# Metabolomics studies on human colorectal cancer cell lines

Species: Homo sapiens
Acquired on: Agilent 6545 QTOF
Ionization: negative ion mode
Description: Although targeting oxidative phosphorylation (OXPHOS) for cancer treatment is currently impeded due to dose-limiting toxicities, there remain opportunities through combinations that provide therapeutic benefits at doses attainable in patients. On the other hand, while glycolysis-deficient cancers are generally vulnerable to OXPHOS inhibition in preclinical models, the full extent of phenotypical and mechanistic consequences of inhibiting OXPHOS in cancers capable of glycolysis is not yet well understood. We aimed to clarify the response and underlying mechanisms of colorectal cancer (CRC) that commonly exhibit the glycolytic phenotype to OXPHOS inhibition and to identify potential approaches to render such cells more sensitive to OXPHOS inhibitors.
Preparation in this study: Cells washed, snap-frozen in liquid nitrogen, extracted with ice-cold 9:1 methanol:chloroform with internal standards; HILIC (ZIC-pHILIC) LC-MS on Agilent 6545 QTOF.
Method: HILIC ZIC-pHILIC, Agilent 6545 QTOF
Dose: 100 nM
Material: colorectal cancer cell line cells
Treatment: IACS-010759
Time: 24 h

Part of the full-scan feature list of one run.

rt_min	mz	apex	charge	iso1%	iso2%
28.70	191.017	2.3e3	-	-	-
28.71	551.821	7.8e3	-	-	-
28.71	466.867	5.9e3	-	-	-
28.71	281.002	5.0e3	-	-	-
28.71	339.921	4.5e3	-	-	-
28.71	545.104	4.3e3	-	-	-
28.71	438.964	4.2e3	-	-	-
28.71	376.855	3.1e3	-	-	-
28.71	441.148	2.9e3	-	-	-
28.71	488.959	2.4e3	-	-	-
28.71	216.992	2.1e3	-	-	-
28.73	95.992	9.7e3	-	-	-
28.73	259.920	8.5e3	-	-	-
28.73	606.854	8.3e3	1	40	31
28.73	233.942	8.3e3	-	-	-
28.73	77.970	7.9e3	-	-	-
28.73	432.885	7.1e3	-	-	-
28.73	78.968	7.1e3	-	-	-
28.73	718.809	7.0e3	1	64	53
28.73	796.787	6.2e3	1	68	54
28.73	594.776	5.9e3	1	58	-
28.73	569.838	5.8e3	-	-	-
28.73	257.942	5.7e3	-	-	-
28.73	491.855	5.7e3	-	-	-
28.73	734.774	5.7e3	1	52	-
28.73	318.908	5.5e3	-	-	-
28.73	587.851	5.3e3	-	-	-
28.73	509.871	5.2e3	-	-	-
28.73	77.981	4.5e3	-	-	-
28.73	259.939	4.4e3	-	-	-
28.73	275.880	4.4e3	-	-	-
28.73	276.931	4.1e3	-	-	-
28.73	491.800	4.0e3	-	-	-
28.73	459.829	4.0e3	-	-	-
28.73	516.797	3.8e3	-	-	-
28.73	344.998	3.4e3	-	-	-
28.73	492.798	3.4e3	-	-	-
28.73	605.850	2.9e3	-	-	-
28.73	502.119	2.1e3	-	-	-
28.74	490.802	9.8e3	-	-	-
28.74	726.795	9.8e3	1	45	31
28.74	804.772	9.5e3	1	63	50
28.74	655.795	9.5e3	-	-	-
28.74	560.804	9.4e3	1	48	34
28.74	614.836	9.2e3	1	54	37
28.74	882.749	8.6e3	1	69	46
28.74	856.755	8.3e3	1	68	49
28.74	760.766	8.2e3	1	57	-
28.74	681.793	7.6e3	-	-	-
28.74	744.800	7.4e3	1	49	37
28.74	770.793	6.9e3	1	63	48
28.74	604.812	6.9e3	1	49	-
28.74	881.753	6.8e3	-	-	-
28.74	637.785	6.7e3	-	-	-
28.74	380.926	6.2e3	-	-	-
28.74	379.907	6.0e3	-	-	-
28.74	260.919	5.9e3	-	-	-
28.74	543.848	5.8e3	-	-	-
28.74	759.768	5.5e3	-	-	-
28.74	874.764	5.2e3	1	71	-
28.74	691.819	5.0e3	-	-	-
28.74	960.727	5.0e3	1	76	56
28.74	516.854	4.8e3	-	-	-
28.74	855.756	4.8e3	-	-	-
28.74	751.787	4.7e3	-	-	-
28.74	795.789	4.4e3	-	-	-
28.74	698.804	4.3e3	-	-	-
28.74	559.808	4.3e3	-	-	-
28.74	630.801	4.3e3	-	-	-
28.74	830.764	4.3e3	1	69	-
28.74	613.839	4.2e3	-	-	-
28.74	838.746	4.2e3	1	68	-
28.74	665.827	4.2e3	-	-	-
28.74	639.818	4.1e3	-	-	-
28.74	620.825	4.0e3	-	-	-
28.74	810.842	4.0e3	-	-	-
28.74	576.820	3.9e3	-	-	-
28.74	848.769	3.9e3	-	-	-
28.74	717.809	3.9e3	-	-	-
28.74	199.954	3.8e3	-	-	-
28.74	664.775	3.8e3	-	-	-
28.74	78.978	3.7e3	-	-	-
28.74	822.779	3.7e3	-	-	-
28.74	908.743	3.6e3	-	-	-
28.74	934.733	3.6e3	-	-	-
28.74	743.795	3.6e3	-	-	-
28.74	612.785	3.5e3	-	-	-
28.74	786.766	3.5e3	-	-	-
28.74	900.757	3.5e3	-	-	-
28.74	769.796	3.5e3	-	-	-
28.74	438.877	3.4e3	-	-	-
28.74	959.728	3.4e3	-	-	-
28.74	864.739	3.4e3	-	-	-
28.74	873.765	3.3e3	-	-	-
28.74	647.819	3.3e3	-	-	-
28.74	317.890	3.3e3	-	-	-
28.74	448.848	3.3e3	-	-	-
28.74	594.827	3.2e3	-	-	-
28.74	710.822	3.2e3	-	-	-
28.74	379.930	3.1e3	-	-	-
